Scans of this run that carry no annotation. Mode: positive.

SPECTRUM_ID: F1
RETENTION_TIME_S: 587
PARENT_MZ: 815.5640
#mass/charge, Rel. Int.
184.0723, 100
815.5616, 91
812.5264, 10
226.9478, 9
207.9982, 8
813.5297, 8
673.5181, 7

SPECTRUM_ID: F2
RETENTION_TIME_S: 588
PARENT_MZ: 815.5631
#mass/charge, Rel. Int.
184.0724, 100
815.5637, 99
673.5188, 12
812.5179, 9
185.0747, 6
207.9961, 6
813.5229, 5
232.9060, 5
226.9519, 5
674.5217, 4

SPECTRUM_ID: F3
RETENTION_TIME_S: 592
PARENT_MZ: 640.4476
#mass/charge, Rel. Int.
640.4463, 100
226.9525, 6
638.7529, 6
129.9888, 3
164.9215, 3
494.3606, 3

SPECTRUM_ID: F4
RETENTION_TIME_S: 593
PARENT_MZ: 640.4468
#mass/charge, Rel. Int.
640.4495, 100
145.0988, 5
638.7529, 4
164.9216, 4
158.9636, 2
129.9893, 2

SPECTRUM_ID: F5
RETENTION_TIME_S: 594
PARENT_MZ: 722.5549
#mass/charge, Rel. Int.
722.5549, 100
184.0726, 5
226.9498, 4
578.5202, 2
719.9954, 2
216.9221, 1
720.4885, 1
719.5032, 1
578.4672, 1
664.4722, 1
95.0861, 1
540.4745, 1
158.9606, 1

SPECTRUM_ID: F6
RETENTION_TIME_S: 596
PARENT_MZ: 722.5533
#mass/charge, Rel. Int.
722.5552, 100
184.0720, 31
226.9507, 13
578.5256, 10
158.9608, 6
540.4708, 5
664.4551, 5
720.0074, 4
719.5204, 4
685.4348, 4
129.9879, 3
142.9380, 3

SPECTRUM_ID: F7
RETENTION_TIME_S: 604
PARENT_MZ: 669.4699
#mass/charge, Rel. Int.
669.4671, 100
226.9502, 24
158.9633, 15
90.9778, 8
129.9877, 7
622.0306, 6
265.9606, 4
667.9360, 4
648.7708, 3

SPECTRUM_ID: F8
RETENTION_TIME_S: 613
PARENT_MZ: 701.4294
#mass/charge, Rel. Int.
701.4292, 100
226.9494, 59
698.4880, 24
158.9656, 19
184.0715, 19
698.9860, 15
699.5111, 14
697.8204, 7
698.1243, 6
90.9764, 6

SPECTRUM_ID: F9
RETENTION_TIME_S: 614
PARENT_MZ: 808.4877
#mass/charge, Rel. Int.
808.4882, 100
184.0731, 11
146.9807, 10
806.5710, 9
623.4947, 7
167.9792, 7
552.2511, 6
487.2226, 6
373.2094, 5
480.2436, 5
185.9930, 4
747.4940, 4
301.2108, 3
624.5039, 3

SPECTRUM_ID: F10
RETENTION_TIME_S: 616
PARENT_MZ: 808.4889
#mass/charge, Rel. Int.
808.4856, 100
146.9815, 10
184.0726, 10
806.5672, 9
373.2123, 8
747.4906, 6
164.0069, 6
226.9509, 6
487.2234, 5
671.5089, 5
623.5004, 5
265.9599, 5
649.5172, 4
552.2449, 4

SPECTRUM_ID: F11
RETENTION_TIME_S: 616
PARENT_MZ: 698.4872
#mass/charge, Rel. Int.
698.4894, 100
226.9505, 27
311.2936, 14
158.9633, 11
90.9782, 8
695.2254, 5
695.4744, 5
146.9816, 4
696.6501, 4

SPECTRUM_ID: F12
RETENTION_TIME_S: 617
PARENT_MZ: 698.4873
#mass/charge, Rel. Int.
698.4893, 100
226.9499, 29
311.2896, 11
695.4718, 7
158.9605, 6
90.9746, 4
695.9886, 3

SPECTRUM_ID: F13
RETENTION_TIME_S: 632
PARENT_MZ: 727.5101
#mass/charge, Rel. Int.
727.5117, 100
226.9502, 9
184.0710, 5

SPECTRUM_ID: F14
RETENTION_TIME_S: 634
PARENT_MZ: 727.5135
#mass/charge, Rel. Int.
727.5117, 100
226.9488, 15
216.9203, 7
218.9187, 4
685.4406, 4

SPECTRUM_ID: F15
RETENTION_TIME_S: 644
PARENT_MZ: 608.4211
#mass/charge, Rel. Int.
608.4195, 100
129.9881, 21
265.9599, 19
226.9495, 15
158.9632, 14
200.9497, 13
197.9739, 8
90.9784, 7
606.4123, 4
336.9240, 4
605.4287, 4
539.4410, 3
540.4387, 3
184.0719, 3

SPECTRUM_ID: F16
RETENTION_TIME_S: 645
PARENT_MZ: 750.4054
#mass/charge, Rel. Int.
709.3826, 100
711.3799, 59
710.3854, 46
712.3834, 20
226.9472, 12
709.2995, 5
158.9632, 4

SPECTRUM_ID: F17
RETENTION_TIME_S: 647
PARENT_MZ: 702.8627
#mass/charge, Rel. Int.
226.9508, 100
158.9638, 22
265.9608, 14
362.9279, 12
645.3665, 8
90.9769, 8
646.3763, 6
565.4508, 5
129.9870, 5
678.1292, 5
430.9137, 4
294.9376, 4

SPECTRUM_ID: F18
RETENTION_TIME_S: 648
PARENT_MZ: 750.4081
#mass/charge, Rel. Int.
709.3819, 100
711.3828, 70
710.3861, 61
712.3850, 17
226.9506, 11
385.2770, 4

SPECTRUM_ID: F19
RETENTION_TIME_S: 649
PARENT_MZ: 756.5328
#mass/charge, Rel. Int.
756.5297, 100
712.3801, 63
184.0725, 47
226.9507, 33
216.9212, 21
713.3885, 19
711.3691, 16
265.9620, 15
158.9633, 15
352.8971, 9
218.9190, 9
129.9866, 9
430.9121, 6
713.2945, 6

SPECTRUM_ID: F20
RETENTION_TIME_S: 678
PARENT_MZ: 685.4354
#mass/charge, Rel. Int.
685.4362, 100
226.9505, 1

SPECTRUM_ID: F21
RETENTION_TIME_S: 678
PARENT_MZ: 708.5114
#mass/charge, Rel. Int.
607.3918, 100
551.3291, 90
663.4563, 85
495.2646, 47
664.4576, 39
552.3348, 34
608.3953, 33
496.2696, 19
226.9501, 11
265.9606, 8
609.3937, 7
439.2053, 7
553.3347, 6
197.9743, 5

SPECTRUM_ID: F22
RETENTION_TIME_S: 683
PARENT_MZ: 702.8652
#mass/charge, Rel. Int.
226.9504, 100
158.9634, 24
551.3299, 15
90.9781, 12
495.2725, 11
362.9231, 11
607.3909, 10
430.9159, 7
663.4550, 7
265.9598, 6
294.9371, 5
227.9529, 4

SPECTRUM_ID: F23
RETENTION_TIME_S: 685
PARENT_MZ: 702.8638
#mass/charge, Rel. Int.
226.9507, 100
158.9651, 19
362.9240, 12
551.3282, 6
294.9384, 6
90.9772, 5
227.9547, 5
607.3825, 5
265.9603, 5
430.9125, 5

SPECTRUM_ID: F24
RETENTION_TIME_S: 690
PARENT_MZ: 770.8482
#mass/charge, Rel. Int.
226.9505, 100
158.9624, 20
430.9126, 18
362.9266, 16
727.4723, 13
385.2761, 11
265.9624, 10
294.9392, 9
164.0083, 9
626.5197, 7
227.9509, 6
728.4771, 6
629.4902, 5
90.9781, 4

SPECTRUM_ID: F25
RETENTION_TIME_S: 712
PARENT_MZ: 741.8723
#mass/charge, Rel. Int.
265.9608, 100
226.9501, 95
129.9863, 31
599.5055, 28
197.9729, 19
158.9648, 19
313.2762, 15
401.9423, 13
469.9249, 9
362.9290, 8
600.5067, 8
266.9655, 5
333.9490, 5
336.9302, 5

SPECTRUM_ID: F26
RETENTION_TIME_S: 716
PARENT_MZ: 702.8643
#mass/charge, Rel. Int.
226.9507, 100
158.9629, 20
362.9264, 9
294.9354, 5
227.9524, 5
430.9123, 4
265.9611, 4
90.9773, 4

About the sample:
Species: Mus musculus
MS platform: impact
Preparation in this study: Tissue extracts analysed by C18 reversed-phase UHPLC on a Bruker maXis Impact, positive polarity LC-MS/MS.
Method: C18 RP-UHPLC positive maXis Impact
Material: cervix
Treatment: Candida colonization
Accession: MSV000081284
